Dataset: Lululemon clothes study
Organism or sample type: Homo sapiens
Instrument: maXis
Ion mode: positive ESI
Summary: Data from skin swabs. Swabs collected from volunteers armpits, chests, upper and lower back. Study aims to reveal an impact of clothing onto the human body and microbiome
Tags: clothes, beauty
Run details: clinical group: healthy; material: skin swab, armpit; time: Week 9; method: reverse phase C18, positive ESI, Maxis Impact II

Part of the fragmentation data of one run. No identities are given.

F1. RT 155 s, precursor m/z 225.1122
107.084 232
119.083 272
129.083 272
137.096 288
139.080 224
151.120 328
162.101 280
199.115 248
208.131 264
225.109 999

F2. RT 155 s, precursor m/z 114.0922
97.030 165
114.091 999

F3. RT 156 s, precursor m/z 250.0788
101.059 733
113.021 555
167.035 710
179.108 710
193.066 910
202.011 621
216.107 644
233.092 688
237.023 688
250.079 999

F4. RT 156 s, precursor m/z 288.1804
119.087 333
128.069 504
172.138 297
174.075 999
175.080 306
193.144 342
195.091 306
214.091 387
251.161 324
288.179 450

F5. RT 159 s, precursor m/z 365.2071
137.049 168
209.164 310
234.126 818
259.774 202
279.153 168
331.141 164
347.199 224
348.197 250
363.200 241
365.205 999

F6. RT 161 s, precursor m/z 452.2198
110.073 127
156.078 178
195.023 127
225.110 188
227.126 130
233.080 150
251.130 223
336.106 134
433.234 223
452.219 999

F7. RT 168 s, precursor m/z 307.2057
122.100 205
139.050 346
166.058 224
193.130 205
253.150 211
257.078 218
268.078 211
290.112 205
291.131 999
305.135 288

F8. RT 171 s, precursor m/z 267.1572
91.055 289
99.044 614
129.070 377
135.075 289
146.095 342
181.059 315
187.073 412
231.138 535
249.115 377
267.154 999

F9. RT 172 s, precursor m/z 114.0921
113.063 235
114.063 222
114.091 999
114.127 157

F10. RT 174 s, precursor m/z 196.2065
101.061 45
111.045 59
114.128 49
119.089 72
133.098 53
165.143 87
167.060 49
179.059 26
179.147 60
196.206 999

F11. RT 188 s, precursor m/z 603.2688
245.068 400
263.082 258
307.144 185
311.122 171
312.128 166
339.171 219
413.270 263
415.163 999
416.167 185
585.292 234

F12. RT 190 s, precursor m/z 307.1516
109.065 89
113.064 95
114.058 99
181.046 137
222.159 102
233.159 99
269.175 102
286.113 111
289.078 95
307.150 999

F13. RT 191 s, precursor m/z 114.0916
96.073 135
114.092 999

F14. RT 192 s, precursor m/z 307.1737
100.080 49
113.061 999
114.067 49
166.128 48
176.056 48
213.131 98
229.072 49
291.097 63
291.132 262
305.137 48

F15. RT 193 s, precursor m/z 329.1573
127.077 42
143.104 41
181.129 42
211.076 99
255.032 41
287.088 40
295.200 84
311.126 42
327.144 108
329.157 999

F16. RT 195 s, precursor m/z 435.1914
107.050 234
133.066 64
135.082 40
139.050 291
140.053 72
173.101 46
221.148 37
253.144 42
273.035 43
435.194 999

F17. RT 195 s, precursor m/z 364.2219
133.067 323
137.062 999
141.063 277
145.062 292
151.077 361
163.074 446
167.069 300
203.108 607
328.159 330
345.144 392

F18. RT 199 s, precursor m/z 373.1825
97.065 65
135.107 61
145.050 61
152.108 72
169.046 56
277.100 65
288.147 71
358.195 61
371.169 410
373.184 999

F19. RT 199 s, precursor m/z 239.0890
99.041 89
123.075 121
158.098 92
159.098 83
160.117 111
172.991 99
177.093 197
178.113 92
222.120 80
239.091 999

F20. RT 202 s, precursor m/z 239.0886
99.043 107
133.099 150
141.094 107
160.125 158
160.188 103
165.051 103
169.049 115
199.073 158
221.114 118
239.089 999

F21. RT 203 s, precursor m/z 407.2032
157.108 242
189.113 215
212.141 229
269.156 261
275.160 385
311.155 235
373.214 255
405.194 287
405.253 255
407.203 999

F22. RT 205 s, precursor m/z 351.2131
101.059 142
147.076 142
151.086 151
211.147 142
217.147 142
235.095 515
239.101 142
269.110 160
349.198 213
351.215 999

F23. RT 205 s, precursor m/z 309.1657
108.044 281
154.061 130
155.070 246
156.011 799
156.077 999
173.058 139
218.023 300
219.021 137
230.083 137
245.102 581

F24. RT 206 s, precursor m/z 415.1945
99.045 72
151.078 76
153.092 76
167.106 68
207.132 70
223.026 68
224.125 78
277.218 70
413.206 107
415.193 999

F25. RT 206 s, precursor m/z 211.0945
83.091 276
105.033 301
145.098 258
149.059 267
153.087 448
169.089 276
182.154 224
188.924 276
197.026 233
211.093 999

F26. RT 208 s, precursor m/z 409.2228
101.059 293
143.116 312
149.095 321
175.088 284
284.156 293
309.677 293
365.233 275
371.182 321
377.652 339
407.202 999

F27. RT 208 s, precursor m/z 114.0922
113.876 102
114.092 999
114.201 84

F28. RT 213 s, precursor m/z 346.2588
109.061 205
113.061 205
129.086 241
130.074 223
165.091 205
174.130 241
225.096 235
259.097 223
311.201 337
346.258 999

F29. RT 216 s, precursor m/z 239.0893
109.063 191
135.117 205
137.022 191
139.043 227
157.101 205
163.082 198
179.159 234
193.119 205
221.160 220
239.092 999

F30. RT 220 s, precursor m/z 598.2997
137.056 111
184.073 999
197.085 121
285.201 114
375.176 121
457.349 114
487.677 135
595.319 121
595.352 121
598.301 439

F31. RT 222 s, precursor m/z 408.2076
114.095 388
129.095 369
207.101 446
211.098 349
245.139 398
251.127 989
279.130 378
353.096 359
373.184 485
408.208 999

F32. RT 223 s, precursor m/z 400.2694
79.053 76
99.082 128
117.079 76
145.049 92
211.087 92
247.103 76
267.157 76
295.134 83
398.256 78
400.270 999

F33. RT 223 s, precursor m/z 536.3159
97.065 224
161.056 200
232.153 194
243.053 242
321.143 248
335.183 200
414.250 200
519.248 248
534.336 224
536.314 999

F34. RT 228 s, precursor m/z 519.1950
153.058 159
162.089 151
241.076 151
241.138 155
251.129 142
263.139 211
291.174 142
517.273 418
517.334 151
519.192 999

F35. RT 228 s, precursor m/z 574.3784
89.058 227
103.075 220
127.111 241
198.146 207
225.140 248
234.087 262
277.117 214
385.213 234
572.330 214
574.378 999

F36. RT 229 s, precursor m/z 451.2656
99.045 242
142.103 177
218.079 172
227.138 199
241.071 177
287.148 199
293.170 199
397.231 344
444.699 231
451.270 999

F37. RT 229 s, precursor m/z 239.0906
83.020 182
99.045 204
123.045 182
123.080 189
127.008 303
142.123 507
163.073 212
164.073 288
185.133 348
239.088 999

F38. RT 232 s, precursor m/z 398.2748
101.061 103
103.076 349
147.101 417
155.071 98
183.103 108
200.111 95
268.104 93
350.104 98
365.232 93
398.275 999

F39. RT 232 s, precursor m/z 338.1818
104.071 217
143.106 118
167.112 141
169.038 118
177.109 198
225.116 130
235.120 133
251.129 145
328.183 160
338.183 999

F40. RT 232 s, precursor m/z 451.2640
173.156 354
178.020 387
225.110 440
233.113 387
239.095 387
251.159 999
307.166 451
311.091 397
432.247 483
449.249 440

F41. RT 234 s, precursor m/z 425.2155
95.080 277
209.089 269
225.112 377
302.151 269
312.076 261
390.233 292
423.193 453
423.241 453
423.278 361
425.216 999

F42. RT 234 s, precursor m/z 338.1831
123.113 382
155.115 426
156.109 348
167.051 404
167.072 999
177.126 359
229.156 393
250.134 370
327.067 348
336.192 382

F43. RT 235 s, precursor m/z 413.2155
99.039 246
177.142 260
183.100 302
185.123 274
198.085 281
211.128 345
244.176 302
367.198 295
411.223 331
413.217 999

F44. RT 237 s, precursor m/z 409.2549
206.042 285
209.115 333
213.113 301
250.039 333
251.128 270
355.209 357
356.276 293
373.222 999
402.180 285
409.260 317

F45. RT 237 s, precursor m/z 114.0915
113.093 237
114.093 999
114.124 205
114.248 90

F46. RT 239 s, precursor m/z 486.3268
103.072 120
104.080 80
147.104 146
195.064 85
227.102 82
359.177 78
441.234 80
451.269 92
459.230 89
486.326 999

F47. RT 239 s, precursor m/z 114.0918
96.077 122
114.092 999

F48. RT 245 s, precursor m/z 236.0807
100.989 118
145.017 121
155.070 454
156.075 122
172.055 214
181.038 132
185.009 118
214.090 106
215.092 93
236.079 999

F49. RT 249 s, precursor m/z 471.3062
102.090 249
247.143 164
253.141 119
259.136 121
277.218 166
443.147 142
453.267 128
456.255 114
469.311 130
471.307 999

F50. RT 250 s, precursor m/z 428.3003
121.093 67
135.114 62
145.052 170
207.175 68
211.098 65
239.101 70
267.202 75
395.153 80
426.222 95
428.299 999

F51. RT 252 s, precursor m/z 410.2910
129.070 322
173.153 313
189.164 423
211.098 322
215.180 288
250.148 322
264.173 347
302.212 296
408.178 372
410.287 999

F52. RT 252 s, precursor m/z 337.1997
99.081 151
152.071 176
173.059 161
189.080 166
191.095 166
259.167 181
292.150 151
293.186 151
319.197 191
337.199 999

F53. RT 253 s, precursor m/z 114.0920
114.073 158
114.092 999

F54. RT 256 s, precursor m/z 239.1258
85.063 81
91.048 78
101.051 81
105.072 76
163.083 87
164.078 84
167.112 84
171.079 120
222.151 171
239.124 999

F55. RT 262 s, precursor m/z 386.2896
85.030 135
127.080 173
147.120 139
182.049 144
203.105 159
215.086 144
274.154 154
283.066 139
309.215 139
386.287 999

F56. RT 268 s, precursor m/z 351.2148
97.063 306
145.105 306
149.056 288
161.046 279
184.857 252
262.128 288
267.123 288
282.101 252
349.193 396
351.210 999

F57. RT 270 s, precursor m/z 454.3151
117.066 191
175.109 197
225.110 233
251.203 227
283.160 233
322.164 227
436.297 221
439.236 215
451.245 215
454.313 999

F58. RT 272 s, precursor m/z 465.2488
113.057 173
207.066 173
222.084 190
249.104 234
265.106 251
279.137 195
351.219 179
449.262 273
463.257 246
465.246 999

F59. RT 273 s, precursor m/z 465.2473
163.074 595
193.085 653
250.117 634
251.160 595
302.157 845
341.111 615
359.206 692
417.189 653
439.155 615
463.244 999

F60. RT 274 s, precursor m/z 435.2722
101.059 247
229.142 211
245.147 229
254.107 229
293.104 259
301.012 199
407.247 223
417.210 451
433.259 277
435.269 999

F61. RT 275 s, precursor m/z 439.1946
93.072 154
99.049 172
199.101 154
227.092 163
233.152 145
287.155 158
388.130 149
422.273 185
437.280 240
439.195 999

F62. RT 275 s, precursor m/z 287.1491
97.096 108
113.060 999
114.071 79
125.090 71
151.020 74
175.019 74
199.129 89
251.198 142
254.165 89
285.123 76

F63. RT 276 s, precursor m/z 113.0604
83.325 130
109.517 125
113.062 999

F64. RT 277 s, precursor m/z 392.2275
113.060 999
114.063 143
375.215 58
392.227 166

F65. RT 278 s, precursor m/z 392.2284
113.061 999
113.088 80
114.061 108
183.104 68
221.169 84
342.114 68
373.230 104
375.262 90
390.233 90
392.231 207

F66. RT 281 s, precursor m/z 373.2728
107.088 666
124.120 733
142.129 866
143.066 688
157.075 999
167.150 821
190.117 755
270.238 799
277.160 777
371.251 777

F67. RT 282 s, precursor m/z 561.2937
109.102 606
167.107 623
213.118 786
227.131 786
337.123 705
355.186 786
357.216 639
383.207 754
387.198 999
526.301 688

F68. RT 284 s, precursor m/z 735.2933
135.082 124
207.066 143
237.159 132
367.165 128
409.231 172
691.288 220
697.391 124
732.363 154
732.932 139
735.291 999

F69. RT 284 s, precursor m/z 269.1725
107.088 135
125.094 130
149.129 141
192.080 141
223.132 437
224.134 135
225.133 276
247.047 141
253.141 186
269.171 999

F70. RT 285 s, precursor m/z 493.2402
95.084 77
137.096 84
153.093 77
235.082 95
249.111 154
281.083 86
283.096 84
295.195 79
491.271 79
493.242 999

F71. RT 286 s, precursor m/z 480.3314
139.081 94
145.101 136
169.090 96
205.135 92
244.132 92
320.141 106
321.140 139
347.316 109
461.245 136
480.333 999

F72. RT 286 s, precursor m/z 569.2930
118.088 130
237.166 142
285.080 134
312.157 126
321.093 134
381.189 208
409.230 157
470.172 142
567.308 169
569.291 999

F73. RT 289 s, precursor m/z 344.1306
85.030 179
155.068 239
181.061 216
240.234 999
241.233 179
251.074 189
254.251 249
273.062 378
342.268 534
344.131 664

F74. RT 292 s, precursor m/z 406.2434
105.071 199
117.041 230
133.096 192
171.116 186
175.076 199
178.129 223
185.049 192
236.108 199
240.224 186
406.244 999

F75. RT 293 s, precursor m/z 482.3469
139.073 162
139.127 157
145.050 180
231.177 171
243.216 162
336.668 166
359.206 204
480.229 190
480.268 208
482.349 999

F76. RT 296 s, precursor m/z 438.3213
85.029 70
99.081 108
109.067 63
127.111 63
225.119 74
231.216 76
278.222 77
319.119 65
436.285 108
438.320 999

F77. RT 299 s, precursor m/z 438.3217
115.073 252
123.045 244
142.124 244
159.058 252
171.113 259
227.105 244
231.138 336
360.669 290
436.238 290
438.320 999

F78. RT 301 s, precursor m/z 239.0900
146.023 106
163.074 89
175.093 165
198.186 201
221.092 118
221.157 148
223.119 160
239.091 999

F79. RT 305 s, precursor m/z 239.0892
109.098 166
155.070 280
160.985 202
163.078 245
171.004 202
179.196 289
190.128 228
200.215 228
221.109 254
239.088 999

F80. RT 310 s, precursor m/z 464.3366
157.045 188
167.065 173
171.113 178
189.125 173
237.150 213
274.184 183
335.146 208
371.213 193
462.362 178
464.336 999

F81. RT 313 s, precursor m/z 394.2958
126.053 237
189.100 120
227.159 120
268.235 152
268.267 310
290.248 202
291.244 171
335.306 319
336.306 126
394.300 999

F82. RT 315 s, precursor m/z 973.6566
268.263 871
271.171 179
358.281 179
370.293 324
371.327 999
372.441 206
373.337 273
375.198 179
568.719 206
828.974 195

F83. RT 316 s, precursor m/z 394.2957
98.104 270
123.039 360
151.110 262
163.104 279
180.162 270
189.162 270
279.225 287
339.135 254
357.227 377
394.293 999

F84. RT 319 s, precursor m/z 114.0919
113.029 212
114.091 999

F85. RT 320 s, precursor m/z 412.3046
99.043 154
131.057 132
191.177 136
205.123 154
211.136 154
213.181 150
325.132 186
335.224 268
395.186 191
412.306 999

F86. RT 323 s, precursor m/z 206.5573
105.034 999
105.053 181
106.037 570
147.069 208
160.990 188
164.985 188
179.003 295
180.007 416
186.042 215
197.010 261

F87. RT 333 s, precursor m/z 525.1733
113.072 71
143.107 73
149.066 81
203.134 73
249.176 81
360.275 133
452.070 90
489.345 86
523.321 77
525.172 999

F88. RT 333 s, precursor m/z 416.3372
90.941 248
99.045 196
122.037 209
144.102 229
245.184 215
312.292 222
319.190 215
383.242 209
400.249 235
416.343 999

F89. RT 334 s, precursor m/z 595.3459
143.085 264
227.152 304
275.125 368
352.086 320
355.187 296
365.233 264
507.193 288
593.331 280
593.383 344
595.344 999

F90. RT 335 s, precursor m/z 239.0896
97.065 223
109.063 214
125.105 312
174.114 339
181.064 294
197.105 232
204.188 241
215.101 223
221.192 357
239.091 999

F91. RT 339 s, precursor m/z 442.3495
135.109 171
151.115 204
189.127 237
227.068 199
228.105 248
239.234 243
260.133 199
307.302 182
309.172 177
442.352 999

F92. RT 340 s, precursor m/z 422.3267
85.028 139
93.073 102
103.040 105
137.103 89
202.110 87
243.211 118
320.296 152
341.200 92
376.191 110
422.326 999

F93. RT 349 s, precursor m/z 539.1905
192.118 192
201.160 192
227.128 178
253.216 174
263.177 164
277.146 160
395.165 225
536.371 178
537.369 225
539.193 999

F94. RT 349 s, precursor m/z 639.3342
207.119 215
227.129 222
229.153 319
287.202 215
331.193 298
368.195 278
469.333 257
637.359 409
637.410 472
639.337 999

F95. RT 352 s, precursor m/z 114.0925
114.091 999
114.109 325

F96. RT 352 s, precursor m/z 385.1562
85.026 599
97.065 376
109.101 411
239.240 388
241.225 517
267.179 400
287.165 470
287.193 435
367.141 999
385.154 517

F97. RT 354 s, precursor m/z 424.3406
99.080 87
101.057 81
222.969 87
263.232 106
283.129 100
285.133 100
303.144 103
351.128 92
369.137 108
424.342 999

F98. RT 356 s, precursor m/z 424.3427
85.022 78
85.034 83
139.128 78
253.150 99
351.132 114
387.108 86
387.152 135
405.162 145
422.268 86
424.342 999

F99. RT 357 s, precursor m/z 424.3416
85.032 80
125.137 121
179.119 86
189.138 96
227.174 86
322.309 145
372.146 96
405.157 195
405.225 91
424.342 999

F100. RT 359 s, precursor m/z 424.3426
127.073 99
135.113 106
187.160 122
223.971 103
322.308 579
323.312 215
334.666 106
351.137 109
352.139 103
424.345 999
